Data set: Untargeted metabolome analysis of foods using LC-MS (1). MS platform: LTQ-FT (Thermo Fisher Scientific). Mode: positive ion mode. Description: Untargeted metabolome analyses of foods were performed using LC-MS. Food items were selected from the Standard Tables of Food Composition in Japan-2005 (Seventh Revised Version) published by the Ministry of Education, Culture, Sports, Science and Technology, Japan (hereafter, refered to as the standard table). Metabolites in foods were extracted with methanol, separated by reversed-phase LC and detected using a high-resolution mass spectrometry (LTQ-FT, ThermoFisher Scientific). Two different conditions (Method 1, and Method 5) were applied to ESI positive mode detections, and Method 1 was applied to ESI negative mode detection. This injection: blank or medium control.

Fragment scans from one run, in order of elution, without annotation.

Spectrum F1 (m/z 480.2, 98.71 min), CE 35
MZ & Relative intensity \\
255.0 & 309 \\
292.9 & 202 \\
325.2 & 134 \\
326.3 & 422 \\
375.3 & 422 \\
431.5 & 345 \\
445.0 & 999 \\
461.6 & 213 \\
462.3 & 580 \\
463.4 & 150 \\

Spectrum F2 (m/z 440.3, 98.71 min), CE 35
MZ & Relative intensity \\
161.2 & 79 \\
173.0 & 126 \\
188.9 & 157 \\
193.0 & 213 \\
203.0 & 157 \\
215.4 & 79 \\
227.1 & 999 \\
243.1 & 126 \\
257.4 & 308 \\
261.2 & 275 \\
273.4 & 118 \\
283.2 & 95 \\
303.4 & 126 \\
353.4 & 157 \\
380.1 & 219 \\
399.2 & 313 \\
404.9 & 149 \\
407.3 & 204 \\
409.3 & 222 \\
422.0 & 688 \\
423.5 & 493 \\

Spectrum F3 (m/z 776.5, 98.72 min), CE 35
MZ & Relative intensity \\
264.9 & 440 \\
463.5 & 753 \\
496.6 & 523 \\
521.5 & 298 \\
567.3 & 699 \\
655.8 & 448 \\
744.7 & 302 \\
759.3 & 999 \\

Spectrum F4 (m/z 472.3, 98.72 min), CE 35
MZ & Relative intensity \\
169.0 & 146 \\
302.4 & 194 \\
304.7 & 174 \\
315.4 & 406 \\
379.2 & 448 \\
385.1 & 251 \\
423.0 & 480 \\
426.3 & 386 \\
431.2 & 174 \\
434.2 & 338 \\
444.8 & 88 \\
454.4 & 999 \\

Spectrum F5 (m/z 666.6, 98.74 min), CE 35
MZ & Relative intensity \\
209.1 & 556 \\
271.0 & 999 \\
630.5 & 580 \\

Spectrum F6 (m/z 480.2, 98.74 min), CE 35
MZ & Relative intensity \\
255.1 & 129 \\
297.8 & 197 \\
323.1 & 670 \\
329.1 & 620 \\
357.1 & 549 \\
392.9 & 82 \\
411.7 & 174 \\
416.7 & 791 \\
421.6 & 475 \\
440.1 & 342 \\
444.9 & 179 \\
448.8 & 433 \\
462.3 & 882 \\
463.0 & 999 \\

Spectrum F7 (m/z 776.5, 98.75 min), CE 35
MZ & Relative intensity \\
251.2 & 39 \\
309.2 & 111 \\
373.3 & 120 \\
460.9 & 50 \\
517.2 & 106 \\
532.7 & 76 \\
626.6 & 34 \\
655.2 & 493 \\
674.3 & 47 \\
715.5 & 200 \\
741.7 & 61 \\
759.2 & 999 \\

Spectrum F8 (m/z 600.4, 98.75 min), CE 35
MZ & Relative intensity \\
235.2 & 321 \\
375.1 & 141 \\
479.2 & 308 \\
507.3 & 131 \\
583.2 & 999 \\

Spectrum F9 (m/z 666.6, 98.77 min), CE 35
MZ & Relative intensity \\
408.3 & 999 \\
436.9 & 554 \\

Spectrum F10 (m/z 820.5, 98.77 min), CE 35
MZ & Relative intensity \\
306.2 & 56 \\
329.6 & 83 \\
445.1 & 44 \\
460.6 & 137 \\
477.6 & 344 \\
507.2 & 207 \\
521.2 & 126 \\
589.1 & 162 \\
595.6 & 183 \\
671.1 & 82 \\
699.3 & 627 \\
730.0 & 40 \\
803.2 & 999 \\

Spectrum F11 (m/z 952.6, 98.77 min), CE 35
MZ & Relative intensity \\
353.3 & 161 \\
417.6 & 276 \\
431.3 & 190 \\
516.5 & 402 \\
559.5 & 150 \\
567.4 & 113 \\
701.9 & 252 \\
831.2 & 124 \\
935.7 & 999 \\

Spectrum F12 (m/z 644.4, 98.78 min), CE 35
MZ & Relative intensity \\
355.3 & 54 \\
365.4 & 77 \\
514.1 & 76 \\
523.1 & 866 \\
597.8 & 87 \\
627.1 & 999 \\

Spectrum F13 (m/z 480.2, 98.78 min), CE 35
MZ & Relative intensity \\
169.0 & 116 \\
225.0 & 121 \\
265.6 & 999 \\
354.3 & 256 \\
375.0 & 81 \\
422.1 & 160 \\
431.3 & 487 \\
450.7 & 190 \\
461.0 & 256 \\
462.5 & 393 \\

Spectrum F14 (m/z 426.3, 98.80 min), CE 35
MZ & Relative intensity \\
149.0 & 257 \\
152.7 & 312 \\
213.2 & 526 \\
231.4 & 167 \\
243.0 & 634 \\
263.2 & 206 \\
281.4 & 256 \\
293.8 & 480 \\
365.1 & 401 \\
377.3 & 664 \\
381.2 & 505 \\
385.2 & 999 \\
391.2 & 349 \\
395.3 & 354 \\
408.1 & 955 \\

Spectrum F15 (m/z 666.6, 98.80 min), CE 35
MZ & Relative intensity \\
389.4 & 751 \\
493.6 & 166 \\
602.7 & 409 \\
648.3 & 999 \\

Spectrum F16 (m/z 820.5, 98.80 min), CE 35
MZ & Relative intensity \\
251.1 & 95 \\
329.3 & 117 \\
507.1 & 146 \\
595.4 & 189 \\
699.3 & 605 \\
775.6 & 146 \\
803.2 & 999 \\
803.8 & 74 \\

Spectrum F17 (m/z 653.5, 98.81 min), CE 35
MZ & Relative intensity \\
425.4 & 281 \\
430.1 & 283 \\
453.4 & 833 \\
471.4 & 281 \\
475.2 & 326 \\
582.9 & 262 \\
635.3 & 999 \\
635.9 & 766 \\

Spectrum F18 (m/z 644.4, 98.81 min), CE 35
MZ & Relative intensity \\
523.1 & 393 \\
597.9 & 120 \\
614.5 & 64 \\
627.4 & 999 \\

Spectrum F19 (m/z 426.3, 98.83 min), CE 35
MZ & Relative intensity \\
273.0 & 76 \\
332.5 & 121 \\
339.1 & 116 \\
408.3 & 999 \\

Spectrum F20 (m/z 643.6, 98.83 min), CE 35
MZ & Relative intensity \\
276.7 & 999 \\
357.5 & 321 \\
376.3 & 319 \\
426.1 & 848 \\
512.2 & 875 \\

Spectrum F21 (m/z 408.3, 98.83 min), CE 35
MZ & Relative intensity \\
149.1 & 335 \\
157.2 & 308 \\
266.1 & 827 \\
278.4 & 187 \\
323.1 & 342 \\
341.1 & 506 \\
359.1 & 266 \\
362.4 & 189 \\
367.3 & 169 \\
373.2 & 369 \\
375.6 & 203 \\
377.3 & 999 \\
390.3 & 256 \\
391.3 & 661 \\

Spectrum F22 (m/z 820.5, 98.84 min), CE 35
MZ & Relative intensity \\
269.4 & 163 \\
477.1 & 495 \\
699.5 & 999 \\
803.2 & 795 \\

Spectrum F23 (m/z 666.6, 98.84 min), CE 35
MZ & Relative intensity \\
337.4 & 400 \\
565.5 & 370 \\
584.8 & 371 \\
607.7 & 351 \\
613.9 & 495 \\
626.3 & 999 \\
653.0 & 229 \\

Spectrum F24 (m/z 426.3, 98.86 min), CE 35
MZ & Relative intensity \\
245.4 & 562 \\
279.3 & 361 \\
281.4 & 715 \\
306.1 & 659 \\
332.9 & 251 \\
339.2 & 568 \\
341.0 & 414 \\
380.3 & 999 \\
385.5 & 325 \\
390.7 & 697 \\
408.7 & 118 \\

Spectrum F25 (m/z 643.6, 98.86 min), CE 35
MZ & Relative intensity \\
193.0 & 580 \\
253.0 & 999 \\
495.1 & 672 \\
529.4 & 918 \\
552.5 & 171 \\
622.8 & 571 \\

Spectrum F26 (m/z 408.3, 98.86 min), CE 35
MZ & Relative intensity \\
123.4 & 74 \\
185.1 & 134 \\
203.2 & 152 \\
243.3 & 81 \\
320.4 & 123 \\
325.4 & 95 \\
343.3 & 280 \\
355.3 & 303 \\
358.8 & 255 \\
365.2 & 160 \\
372.8 & 134 \\
373.5 & 73 \\
377.0 & 174 \\
390.1 & 999 \\
391.2 & 447 \\

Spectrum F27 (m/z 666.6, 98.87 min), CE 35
MZ & Relative intensity \\
480.1 & 385 \\
520.4 & 616 \\
606.2 & 999 \\
613.3 & 141 \\
621.5 & 393 \\
649.6 & 419 \\

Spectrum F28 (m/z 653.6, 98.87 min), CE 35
MZ & Relative intensity \\
371.4 & 239 \\
383.4 & 909 \\
387.3 & 384 \\
618.2 & 999 \\
635.8 & 193 \\

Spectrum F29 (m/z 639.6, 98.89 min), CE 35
MZ & Relative intensity \\
203.2 & 999 \\
205.1 & 145 \\
341.3 & 367 \\
388.3 & 366 \\
393.2 & 779 \\
397.2 & 550 \\
407.0 & 244 \\
493.5 & 783 \\
621.5 & 919 \\

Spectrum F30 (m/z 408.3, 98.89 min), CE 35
MZ & Relative intensity \\
123.1 & 327 \\
181.2 & 470 \\
265.1 & 936 \\
320.8 & 999 \\
357.3 & 330 \\
359.2 & 413 \\
372.8 & 649 \\
391.0 & 761 \\

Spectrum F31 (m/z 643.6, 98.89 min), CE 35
MZ & Relative intensity \\
216.0 & 158 \\
287.8 & 336 \\
335.5 & 306 \\
389.5 & 999 \\
522.6 & 141 \\
599.8 & 491 \\
625.2 & 238 \\
626.2 & 270 \\

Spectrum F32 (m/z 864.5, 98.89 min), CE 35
MZ & Relative intensity \\
329.3 & 86 \\
397.3 & 50 \\
415.2 & 98 \\
437.3 & 143 \\
460.6 & 89 \\
551.6 & 88 \\
652.9 & 52 \\
675.9 & 128 \\
715.5 & 165 \\
743.5 & 115 \\
796.7 & 72 \\
826.3 & 63 \\
846.7 & 171 \\
847.4 & 999 \\
848.9 & 52 \\
864.8 & 33 \\

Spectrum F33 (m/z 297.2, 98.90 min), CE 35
MZ & Relative intensity \\
125.0 & 53 \\
197.4 & 39 \\
203.3 & 41 \\
211.1 & 118 \\
225.3 & 36 \\
239.4 & 70 \\
251.2 & 41 \\
261.0 & 45 \\
279.1 & 999 \\

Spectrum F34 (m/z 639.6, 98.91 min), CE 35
MZ & Relative intensity \\
253.3 & 141 \\
285.0 & 223 \\
369.2 & 469 \\
371.3 & 444 \\
373.2 & 95 \\
389.6 & 729 \\
513.5 & 121 \\
534.9 & 171 \\
575.3 & 172 \\
583.3 & 504 \\
593.6 & 125 \\
616.9 & 113 \\
621.4 & 999 \\

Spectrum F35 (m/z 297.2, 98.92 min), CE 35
MZ & Relative intensity \\
96.9 & 73 \\
123.1 & 132 \\
154.7 & 46 \\
179.2 & 98 \\
196.9 & 164 \\
211.1 & 53 \\
215.0 & 57 \\
221.0 & 94 \\
223.1 & 162 \\
239.1 & 250 \\
253.1 & 101 \\
255.2 & 113 \\
267.3 & 81 \\
279.2 & 999 \\

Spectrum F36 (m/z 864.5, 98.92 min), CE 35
MZ & Relative intensity \\
251.3 & 91 \\
265.1 & 59 \\
309.5 & 93 \\
329.2 & 141 \\
357.4 & 164 \\
361.4 & 30 \\
431.4 & 62 \\
460.9 & 74 \\
476.8 & 47 \\
479.0 & 39 \\
567.3 & 63 \\
639.5 & 273 \\
654.9 & 133 \\
658.2 & 43 \\
743.2 & 999 \\
790.2 & 71 \\
811.1 & 185 \\
847.3 & 851 \\

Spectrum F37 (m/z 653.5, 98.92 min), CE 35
MZ & Relative intensity \\
361.3 & 309 \\
381.4 & 265 \\
389.2 & 579 \\
401.3 & 687 \\
443.2 & 208 \\
489.3 & 999 \\
522.7 & 477 \\
583.3 & 522 \\
586.4 & 208 \\
608.7 & 596 \\
626.8 & 497 \\
635.9 & 588 \\

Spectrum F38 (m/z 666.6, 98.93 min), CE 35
MZ & Relative intensity \\
356.9 & 999 \\
463.3 & 192 \\
469.4 & 353 \\
549.1 & 471 \\
584.8 & 644 \\
597.3 & 115 \\
626.4 & 946 \\
632.3 & 255 \\
639.4 & 405 \\
649.3 & 753 \\

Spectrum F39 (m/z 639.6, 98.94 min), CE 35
MZ & Relative intensity \\
192.7 & 101 \\
205.2 & 72 \\
265.0 & 145 \\
301.4 & 61 \\
311.2 & 251 \\
359.4 & 90 \\
371.2 & 71 \\
389.3 & 999 \\
406.7 & 170 \\
415.1 & 108 \\
425.1 & 97 \\
468.5 & 94 \\
507.4 & 121 \\
523.6 & 97 \\
581.7 & 412 \\
590.5 & 193 \\
594.3 & 280 \\
604.4 & 71 \\
611.7 & 78 \\
621.5 & 832 \\
622.7 & 97 \\

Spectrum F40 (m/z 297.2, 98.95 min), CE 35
MZ & Relative intensity \\
97.1 & 48 \\
110.8 & 90 \\
121.0 & 31 \\
125.2 & 130 \\
197.1 & 106 \\
203.6 & 66 \\
210.9 & 45 \\
213.2 & 34 \\
225.2 & 39 \\
239.0 & 109 \\
241.0 & 73 \\
255.2 & 120 \\
261.2 & 34 \\
276.5 & 35 \\
279.3 & 999 \\
281.1 & 98 \\
